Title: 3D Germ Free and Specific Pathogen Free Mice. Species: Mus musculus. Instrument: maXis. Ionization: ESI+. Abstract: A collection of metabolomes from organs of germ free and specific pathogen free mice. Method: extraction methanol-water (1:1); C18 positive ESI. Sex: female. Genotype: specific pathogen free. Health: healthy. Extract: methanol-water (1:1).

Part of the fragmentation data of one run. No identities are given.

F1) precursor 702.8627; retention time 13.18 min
90.9752(8)
158.9658(20)
192.2076(8)
198.9572(10)
202.0138(8)
210.2327(8)
226.9513(100)
276.9308(8)
294.9342(16)
339.2938(9)
350.9018(6)
362.9265(33)
363.9392(10)
373.8224(8)
430.7653(9)
430.9139(17)
498.8961(11)
700.8282(7)

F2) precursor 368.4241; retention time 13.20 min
111.1138(3)
183.1885(3)
184.8886(2)
196.0936(3)
213.1133(3)
230.1439(3)
254.1369(3)
263.9586(3)
266.9186(2)
324.1346(3)
324.3252(33)
325.3266(15)
325.3920(6)
332.9040(3)
347.2585(3)
359.8202(3)
366.2209(2)
368.4248(100)

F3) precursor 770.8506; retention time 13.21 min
158.9651(10)
164.0058(4)
184.0747(8)
207.2144(5)
226.8133(5)
226.9512(100)
232.9084(4)
242.9249(6)
260.8930(5)
267.2598(4)
294.9417(14)
362.9257(25)
422.8947(5)
430.9149(18)
431.9148(6)
466.9771(5)
498.8990(6)
628.5227(5)

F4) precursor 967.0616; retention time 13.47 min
101.0654(11)
109.9245(11)
203.1225(11)
342.9779(11)
434.8835(11)
485.0782(13)
535.8578(11)
794.7109(11)
834.1401(13)
857.4606(12)
872.7849(14)
908.1605(14)
918.7946(15)
921.2305(15)
922.0042(100)
922.1900(11)
923.0079(16)
964.5223(16)

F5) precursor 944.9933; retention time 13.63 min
261.9351(30)
304.9369(25)
360.9518(27)
378.9007(29)
408.2075(36)
456.1147(25)
460.0860(26)
470.1432(28)
645.9335(27)
646.8837(26)
690.3733(27)
693.2908(26)
736.0811(31)
797.6951(26)
802.0522(30)
824.5917(32)
906.8674(28)
944.9938(100)

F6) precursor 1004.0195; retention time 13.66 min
140.0652(9)
177.9793(10)
213.9697(9)
222.0052(12)
266.9128(11)
295.9099(10)
304.9367(12)
433.9844(9)
500.1178(10)
504.7964(9)
751.3515(10)
833.0266(10)
863.3847(11)
903.6970(11)
916.7650(11)
922.0125(15)
943.9889(100)
944.9938(23)

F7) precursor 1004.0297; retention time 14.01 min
386.9438(11)
487.8660(9)
530.6199(15)
708.3621(10)
711.1795(10)
713.9016(10)
715.9266(9)
740.6183(13)
753.7241(10)
803.9001(11)
901.8885(13)
938.9030(10)
943.9941(100)
944.1730(11)
945.0019(22)
945.0168(31)
945.9941(20)
950.5300(10)

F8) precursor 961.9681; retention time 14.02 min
115.0354(11)
429.1027(11)
463.1175(19)
507.9943(13)
535.7056(15)
585.3445(11)
604.4271(11)
636.8665(11)
650.3564(11)
755.5425(15)
771.0516(14)
801.3209(11)
853.8099(12)
862.2704(12)
872.0578(15)
922.0177(100)
923.0344(21)
959.9443(13)
